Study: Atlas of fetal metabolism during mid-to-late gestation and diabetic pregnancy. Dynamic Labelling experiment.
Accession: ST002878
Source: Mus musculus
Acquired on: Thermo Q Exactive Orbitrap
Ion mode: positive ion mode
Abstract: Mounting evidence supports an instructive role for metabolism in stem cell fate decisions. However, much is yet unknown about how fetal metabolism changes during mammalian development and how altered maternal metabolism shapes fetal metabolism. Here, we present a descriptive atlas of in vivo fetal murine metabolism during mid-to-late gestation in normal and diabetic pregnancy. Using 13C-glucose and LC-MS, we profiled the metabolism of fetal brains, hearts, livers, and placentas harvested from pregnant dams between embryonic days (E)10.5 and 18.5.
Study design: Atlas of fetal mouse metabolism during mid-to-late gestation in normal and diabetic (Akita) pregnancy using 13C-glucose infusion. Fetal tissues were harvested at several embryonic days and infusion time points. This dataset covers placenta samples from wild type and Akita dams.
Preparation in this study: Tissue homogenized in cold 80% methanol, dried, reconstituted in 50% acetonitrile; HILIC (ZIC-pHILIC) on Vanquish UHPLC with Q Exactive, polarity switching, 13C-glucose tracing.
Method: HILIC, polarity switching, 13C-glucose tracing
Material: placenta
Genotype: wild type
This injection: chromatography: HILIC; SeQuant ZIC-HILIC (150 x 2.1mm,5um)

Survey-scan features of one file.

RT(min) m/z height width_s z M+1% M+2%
5.50 118.0829 1.4e5 19 - - -
5.50 216.1222 1.3e5 29 1 11 -
5.56 182.0806 4.1e6 13 1 10 -
5.56 136.0753 1.8e6 16 1 8 -
5.56 165.0541 1.8e6 16 1 9 -
5.56 176.1276 1.4e6 26 1 8 -
5.56 123.0438 7.3e5 16 1 8 -
5.56 119.0489 4.5e5 16 1 9 -
5.56 147.0435 3.1e5 16 1 11 -
5.56 70.0656 2.7e5 10 - - -
5.56 166.0718 2.6e5 19 1 7 -
5.56 166.0527 2.2e5 13 - - -
5.56 234.1326 1.5e5 26 1 18 7
5.56 240.1080 1.0e5 19 1 10 -
5.66 192.1223 2.2e5 26 1 8 -
5.66 169.0351 2.0e5 13 - - -
5.66 189.1227 2.0e5 19 1 10 -
5.71 152.0562 4.5e5 36 1 6 -
5.71 116.0739 2.5e5 19 - - -
5.71 96.9220 1.5e5 19 - - -
5.71 154.0260 9.3e4 16 - - -
5.77 116.0705 5.0e7 22 1 0 1
5.77 117.0738 3.2e6 22 1 16 3
5.77 112.8958 1.4e6 19 - - -
5.77 70.0656 1.0e6 19 1 9 1
5.77 114.8928 4.1e5 19 - - -
5.77 284.0977 2.3e5 16 - - -
5.77 322.0534 2.2e5 19 1 11 6
5.77 247.0567 1.7e5 13 - - -
5.82 160.0964 2.1e6 26 1 8 -
5.82 250.0499 8.3e5 59 1 7 8
5.82 100.0758 1.1e5 19 - - -
5.87 146.0807 7.8e5 16 1 6 -
5.87 259.0913 2.7e5 13 1 18 -
5.87 262.1272 1.0e5 16 - - -
5.93 143.0811 1.1e6 12 - - -
5.93 175.1069 6.5e5 12 - - -
5.93 144.9272 2.6e5 24 - - -
5.93 152.0703 1.5e5 16 - - -
5.98 190.1432 2.2e5 18 - - -
6.03 78.9560 1.2e5 95 - - -
6.07 162.1048 3.2e6 30 - - -
6.07 162.1062 2.9e6 23 - - -
6.07 163.1091 1.8e6 26 1 9 -
6.07 162.1030 1.1e6 30 - - -
6.07 102.0914 7.8e5 26 - - -
6.07 162.1008 6.9e5 26 - - -
6.12 162.1118 4.8e8 26 1 8 1
6.12 310.1118 6.5e5 15 - - -
6.12 292.1014 4.5e5 15 - - -
6.12 103.0391 4.4e5 23 - - -
6.12 96.9279 3.8e5 39 - - -
6.17 162.1189 3.4e6 26 1 6 82
6.17 162.1174 3.0e6 23 1 7 93
6.17 160.1383 1.9e6 23 - - -
6.17 120.0653 1.8e6 9 1 12 -
6.17 162.1209 1.3e6 26 1 16 55
6.17 348.0675 9.2e5 15 - - -
6.17 274.0909 8.6e5 15 - - -
6.17 162.1229 7.1e5 23 - - -
6.17 200.0676 4.6e5 20 - - -
6.17 160.1438 4.6e5 29 - - -
6.17 386.0232 3.3e5 11 - - -
6.22 160.1398 2.4e6 26 - - -
6.22 321.2371 2.1e6 15 1 17 -
6.22 160.1418 8.8e5 29 - - -
6.22 323.2161 8.4e5 17 1 17 -
6.22 74.0605 7.5e5 15 - - -
6.22 160.1216 5.0e5 23 - - -
6.22 195.9764 4.1e5 15 - - -
6.22 319.2579 3.9e5 15 - - -
6.22 162.0883 3.3e5 29 - - -
6.22 160.1540 3.2e5 20 - - -
6.27 160.1328 3.6e8 23 1 9 -
6.27 102.0550 1.5e6 15 - - -
6.27 161.1301 1.2e6 23 - - -
6.27 101.0598 5.5e5 23 - - -
6.27 162.1250 3.9e5 26 - - -
6.32 126.0217 4.6e7 12 1 2 4
6.32 146.1172 1.3e7 23 1 7 -
6.32 201.9330 7.4e6 15 1 2 12
6.32 163.9770 4.6e6 12 - - -
6.32 108.0114 2.4e6 9 - - -
6.32 364.9028 2.2e6 12 - - -
6.32 251.0357 2.0e6 12 - - -
6.32 185.9592 1.2e6 15 - - -
6.32 148.0034 9.9e5 12 - - -
6.32 366.9000 5.6e5 12 - - -
6.32 348.9288 4.1e5 12 - - -
6.32 127.0211 2.7e5 9 - - -
6.32 167.0475 2.4e5 12 - - -
6.32 169.9853 1.7e5 9 - - -
6.32 127.0191 1.4e5 15 - - -
6.37 250.0500 3.2e6 40 1 8 7
6.37 144.1016 1.1e6 18 - - -
6.37 257.8990 8.1e5 18 - - -
6.37 241.9254 2.7e5 15 - - -
6.37 420.8692 2.5e5 12 - - -
6.37 413.0199 2.3e5 12 - - -
6.42 118.0862 2.3e6 19 1 5 -
6.42 339.8444 2.0e5 18 - - -
6.42 259.8974 1.8e5 15 - - -
6.47 156.0764 1.5e7 16 1 7 -
6.47 110.0713 4.2e6 19 1 5 -
6.47 160.9009 2.0e6 25 - - -
6.47 276.1543 3.7e5 16 - - -
6.47 100.0758 2.8e5 16 - - -
6.47 234.9621 2.4e5 12 - - -
6.47 194.0321 1.9e5 16 - - -
6.52 96.9279 3.9e5 41 - - -
6.52 314.7861 3.8e5 32 - - -
6.52 162.8989 2.8e5 47 - - -
6.52 157.0735 1.5e5 16 1 8 -
6.52 231.9876 1.1e5 13 - - -
6.58 176.8747 7.9e6 22 1 1 21
6.58 94.9298 2.5e6 53 - - -
6.58 176.1276 2.0e6 10 1 9 -
6.58 252.9501 5.0e5 13 - - -
6.58 113.1154 2.4e5 71 - - -
6.58 216.8671 1.7e5 35 - - -
6.58 290.9058 1.7e5 13 - - -
6.58 316.7841 1.4e5 35 - - -
6.58 180.8709 1.2e5 38 - - -
6.58 370.7524 9.5e4 28 - - -
6.63 348.0689 6.2e6 13 1 12 3
6.63 386.0245 1.5e6 13 1 11 6
6.63 423.9802 6.0e5 13 1 12 11
6.63 232.8409 3.4e5 34 - - -
6.63 136.0614 2.9e5 16 - - -
6.63 559.1558 2.8e5 13 - - -
6.63 461.9360 2.3e5 13 - - -
6.63 298.8122 2.1e5 38 - - -
6.63 370.0507 1.4e5 13 - - -
6.63 408.0064 1.1e5 13 - - -
6.68 276.1901 1.3e5 19 1 14 -
6.68 246.9275 1.2e5 13 - - -
6.68 279.0466 1.1e5 25 1 12 -
6.74 147.0760 1.3e7 22 1 12 9
6.74 130.0497 1.3e7 25 1 13 11
6.74 133.0602 1.0e6 13 1 10 2
6.74 101.0711 4.8e5 10 1 10 8
6.74 150.0860 3.0e5 13 1 9 6
6.74 208.9719 2.8e5 13 - - -
6.74 260.9431 1.9e5 19 1 8 21
6.74 129.0657 1.3e5 13 - - -
6.74 171.0759 1.1e5 22 1 15 -
6.74 207.0136 1.0e5 22 - - -
6.74 87.0556 9.3e4 13 - - -
6.79 132.0653 2.9e6 22 1 6 4
6.79 90.0552 2.0e6 10 - - -
6.79 123.0552 1.3e6 15 1 6 -
6.79 664.1136 9.8e5 16 1 28 10
6.79 222.9873 5.4e5 22 1 12 14
6.79 185.0317 5.1e5 19 1 11 8
6.79 702.0692 2.6e5 16 1 30 14
6.79 332.5603 2.2e5 16 - - -
6.79 86.0604 1.4e5 19 - - -
6.79 85.0481 1.1e5 28 - - -
6.79 148.0732 1.0e5 19 - - -
6.84 212.0943 5.3e6 41 1 7 4
6.84 364.0623 8.6e5 12 1 13 -
6.84 290.0858 7.0e5 12 1 11 -
6.84 326.1067 5.5e5 12 1 12 -
6.84 93.0652 5.2e5 19 - - -
6.84 110.0271 4.3e5 12 - - -
6.84 402.0182 3.9e5 12 1 10 14
6.84 308.0964 3.2e5 12 - - -
6.84 188.1024 1.3e5 19 - - -
6.84 92.0619 1.2e5 15 - - -
6.84 194.0840 1.0e5 38 - - -
6.89 101.0711 2.8e5 19 - - -
6.89 247.1391 2.4e5 19 1 17 -
6.89 308.0892 1.1e5 19 - - -
6.89 190.0703 1.0e5 12 - - -
6.99 258.1090 3.0e7 22 1 9 1
6.99 148.0599 4.3e6 13 1 16 11
6.99 104.1071 1.1e6 22 1 5 -
6.99 223.9713 5.5e5 16 1 13 -
6.99 102.0550 4.9e5 16 1 13 7
6.99 261.9270 3.5e5 13 - - -
6.99 284.1051 2.0e5 19 - - -
6.99 362.0822 1.8e5 22 - - -
6.99 207.9975 1.3e5 13 - - -
6.99 261.1189 1.2e5 22 - - -
6.99 245.9532 1.1e5 13 - - -
6.99 317.8932 1.1e5 13 - - -
7.05 296.0647 9.4e6 22 1 7 7
7.05 236.9915 1.2e5 22 - - -
7.10 132.0713 1.3e6 22 - - -
7.10 132.0845 2.8e5 18 - - -
7.10 132.0666 2.6e5 19 - - -
7.10 230.9212 2.3e5 22 - - -
7.10 258.1233 1.5e5 19 - - -
7.15 132.0764 2.2e8 18 1 0 -
7.15 133.0796 1.1e7 18 1 2 -
7.15 90.0552 4.0e6 22 - - -
7.15 133.0734 2.5e6 18 1 4 -
7.15 114.0661 1.6e6 12 1 4 -
7.15 170.0320 5.6e5 18 - - -
7.15 280.0907 4.1e5 25 - - -
7.15 553.1663 3.1e5 16 1 22 -
7.15 389.1777 2.3e5 16 - - -
7.15 115.0502 2.1e5 18 - - -
7.15 263.1452 1.6e5 12 - - -
7.15 343.1631 1.6e5 21 - - -
7.15 207.9877 1.5e5 16 - - -
7.15 306.0059 1.4e5 18 - - -
7.15 188.9107 1.1e5 12 - - -
7.15 136.0475 1.0e5 16 - - -
7.20 230.0949 4.5e6 18 1 9 4
7.20 132.0831 6.1e5 18 - - -
7.20 361.1635 3.4e5 15 1 13 -
7.20 326.1066 2.3e5 15 - - -
7.20 132.0602 2.1e5 12 - - -
7.20 525.1520 1.5e5 15 - - -
7.20 308.0969 1.4e5 15 - - -
7.20 226.8667 1.3e5 15 - - -
7.20 132.0874 1.1e5 18 - - -
7.20 252.0766 9.8e4 18 - - -
7.25 268.0505 2.9e6 21 1 9 8
7.25 114.0662 1.2e6 15 1 5 -
7.25 186.1053 7.2e5 18 1 7 -
7.25 129.0658 1.8e5 18 - - -
7.30 162.1119 1.8e6 28 - - -
7.30 134.0443 1.1e6 9 1 14 8
7.30 190.1179 5.3e5 18 1 6 -
7.30 88.0396 3.2e5 9 1 10 -
7.30 249.0530 2.1e5 15 - - -
7.30 209.9558 2.0e5 12 1 13 -
7.30 116.0342 1.4e5 12 - - -
7.30 144.0649 1.1e5 12 - - -
7.35 106.0499 3.4e5 15 1 6 -
7.35 184.0660 1.8e5 32 - - -
7.35 176.0548 1.2e5 9 - - -
7.35 259.9840 1.2e5 28 - - -
7.35 162.9553 1.1e5 28 - - -
7.35 217.1288 1.0e5 15 - - -
7.40 148.0600 3.0e6 15 1 15 10
7.40 222.0284 2.4e6 28 1 5 7
7.40 102.0551 3.4e5 15 - - -
7.40 254.0179 1.4e5 28 - - -
7.45 250.0500 2.6e6 55 1 7 9
7.45 146.0920 2.3e6 16 1 6 1
7.45 216.0624 3.5e5 25 - - -
7.45 275.0515 1.7e5 12 1 7 -
7.51 192.0318 7.8e5 16 1 14 5
7.51 160.1076 5.8e5 19 1 6 -
7.51 146.0266 3.9e5 16 1 12 23
7.51 195.0420 1.7e5 16 - - -
7.56 184.0728 3.5e7 31 1 5 1
7.56 124.9997 1.4e5 34 - - -
7.56 185.0702 1.1e5 31 - - -
7.56 76.0397 1.1e5 22 - - -
7.61 104.0707 1.2e6 19 1 5 -
7.61 206.0546 4.6e5 38 1 6 -
7.61 86.0604 3.9e5 19 1 5 -
7.61 262.0496 1.5e5 38 - - -
7.66 87.0444 5.1e5 13 1 5 -
7.66 98.9844 2.2e5 13 - - -
7.66 249.0530 1.7e5 13 - - -
7.66 276.1178 1.5e5 23 1 21 -
7.66 173.0205 1.3e5 13 - - -
7.66 336.1386 1.3e5 22 1 13 -
7.66 104.1071 1.2e5 82 - - -
7.66 101.0598 9.4e4 19 - - -
7.66 100.0758 9.4e4 26 - - -
7.72 176.1026 7.3e5 20 1 14 3
7.72 214.0580 1.7e5 20 1 17 8
7.77 489.1125 2.0e6 24 1 15 3
7.77 159.0760 8.0e5 20 1 15 4
7.77 168.0433 3.5e5 17 - - -
7.77 511.0945 1.2e5 24 - - -
7.77 527.0684 9.3e4 17 1 18 -
7.83 152.0484 8.2e5 17 1 3 4
7.83 113.1154 2.1e5 305 - - -
7.83 203.1131 1.2e5 17 - - -
7.89 325.0416 1.0e5 24 1 12 -
7.95 118.0610 9.1e6 17 1 4 1
7.95 212.0426 6.1e5 24 1 4 -
7.95 101.0347 2.5e5 17 - - -
7.95 329.1474 1.5e5 17 1 11 -
7.95 138.0545 1.4e5 10 1 11 -
7.95 119.0580 1.0e5 17 - - -
8.00 608.0863 5.9e5 20 1 23 9
8.00 204.0861 5.2e5 24 1 9 2
8.00 112.0506 1.6e5 27 1 6 -
8.00 630.0680 1.3e5 17 1 21 -
8.06 615.1519 1.1e5 24 1 23 -
8.12 156.0763 5.2e5 44 - - -
8.12 179.9818 1.9e5 20 - - -
8.12 110.0713 1.4e5 40 - - -
8.12 381.0776 1.4e5 20 1 14 -
8.17 428.0349 1.0e6 23 1 13 4
8.17 102.0551 1.0e5 23 - - -
8.17 450.0166 1.0e5 23 1 10 -
8.17 88.0760 9.4e4 56 - - -
8.22 399.1429 2.1e6 17 1 17 4
8.22 250.0924 1.8e5 17 1 11 -
8.28 142.0260 4.4e6 20 1 2 1
8.28 164.0078 6.7e5 27 1 2 -
8.28 283.0443 4.6e5 20 - - -
8.28 120.9660 2.2e5 27 - - -
8.28 305.0261 1.9e5 23 - - -
8.28 335.0722 1.3e5 20 1 12 -
8.33 185.9897 1.4e5 33 - - -
8.33 212.0904 1.4e5 30 - - -
8.39 175.0821 1.0e5 16 - - -
8.44 276.1543 4.7e5 23 1 12 -
8.44 114.0913 1.4e5 227 - - -
8.50 338.0748 9.8e4 16 1 10 -
8.55 142.9477 1.8e5 43 - - -
8.55 447.0656 1.5e5 19 1 13 -
8.60 324.0577 2.4e5 19 1 10 -
8.66 357.1211 1.4e5 22 1 14 5
8.71 484.1144 4.1e5 19 1 18 7
8.71 506.0964 9.9e4 16 1 19 7
8.76 203.0520 6.3e5 16 1 7 -
8.82 291.1286 2.5e5 16 1 26 12
8.87 527.1559 1.0e5 23 1 22 7
8.93 405.0077 2.1e5 20 1 12 -
8.98 427.0933 3.7e5 17 1 14 8
8.98 449.0750 9.6e4 17 1 15 7
9.04 617.9456 1.3e5 24 - - -
9.04 618.0711 1.1e5 24 - - -
9.04 212.0903 9.2e4 34 - - -
9.10 364.0637 4.2e5 21 1 12 3
9.10 152.0563 1.5e5 21 - - -
9.16 261.0360 1.7e5 21 1 9 -
9.22 175.0821 9.2e4 17 - - -
9.27 277.1019 3.7e5 17 1 20 10
9.33 508.0011 1.1e6 17 1 12 5
9.33 162.1120 2.9e5 17 - - -
9.33 529.9829 2.1e5 17 1 12 4
9.44 621.5672 1.1e5 27 - - -
9.44 621.1911 1.1e5 27 2 63 -
9.44 709.6451 9.6e4 24 1 35 -
9.50 234.0762 9.2e5 84 1 7 4
9.50 250.0500 3.9e5 64 1 8 -
9.50 709.9317 3.3e5 27 1 4 -
9.50 710.0749 2.7e5 27 1 4 -
9.50 710.2180 2.1e5 27 1 3 -
9.50 709.7887 2.0e5 27 1 8 -
9.50 828.0859 1.6e5 27 3 75 -
9.50 621.3163 1.6e5 24 - - -
9.50 621.4415 1.5e5 27 - - -
9.50 827.9189 1.1e5 34 3 132 -
9.50 993.5027 1.1e5 24 1 13 -
9.50 993.7038 1.1e5 24 - - -
9.56 128.9533 1.7e5 48 - - -
9.56 304.1603 1.3e5 17 1 13 -
9.56 710.3611 1.2e5 31 - - -
9.56 276.1543 1.1e5 21 1 11 -
9.79 162.1120 2.5e5 27 - - -
9.79 212.0904 1.7e5 17 - - -
9.79 205.1543 1.2e5 17 1 10 -
9.79 88.0760 1.0e5 97 - - -
9.84 212.0945 1.2e7 24 1 7 5
9.84 613.1574 6.2e6 14 1 25 10
9.84 307.0823 2.7e6 17 2 25 -
9.84 635.1391 7.8e5 17 1 24 9
9.84 242.6412 7.4e5 14 2 22 -
9.84 171.1124 6.6e5 27 1 9 -
9.84 104.0707 1.9e5 127 - - -
9.84 308.0807 1.6e5 17 2 28 -
9.84 114.0913 1.4e5 34 - - -
9.84 188.1752 1.3e5 253 1 14 -
9.84 444.0300 1.2e5 17 1 12 -
9.84 484.1150 9.5e4 17 1 18 -
9.84 130.0497 9.5e4 17 1 11 -
9.84 711.1240 9.2e4 17 1 30 18
9.89 556.1360 1.4e5 13 1 22 -
9.95 164.9201 1.6e5 14 - - -
9.95 142.9382 1.5e5 24 - - -
10.01 175.1437 6.9e5 17 1 9 -
10.29 118.0862 4.7e5 51 - - -
10.29 250.0500 3.3e5 58 - - -
10.29 606.0821 1.8e5 17 1 31 15
10.35 444.0299 3.6e5 17 1 11 4
10.35 162.1120 2.0e5 79 - - -
10.35 114.0913 1.3e5 28 - - -
10.52 118.0862 4.3e5 103 - - -
10.64 215.0154 9.1e5 14 1 26 21
10.64 236.9972 2.3e5 14 1 24 19
10.64 104.0707 1.5e5 197 - - -
10.81 126.1024 2.0e5 23 1 7 -
10.81 109.0761 1.0e5 23 1 7 -
10.81 371.6030 9.6e4 14 2 34 -
11.03 203.1498 1.5e6 21 1 9 -
11.21 133.0968 9.2e4 11 - - -
11.32 191.1385 1.4e5 20 1 9 -
11.37 116.0705 2.7e5 27 1 6 -
11.37 133.0969 2.3e5 24 1 6 -
11.43 523.9959 9.7e4 17 1 12 5
11.49 298.1862 1.5e5 24 1 14 -
11.60 88.0760 9.8e4 17 - - -
11.78 189.1592 2.6e6 17 1 10 -
11.78 128.9533 3.6e5 126 - - -
11.78 114.0913 2.0e5 133 - - -
11.78 131.1176 1.2e5 24 1 9 12
11.78 88.0760 9.9e4 62 - - -
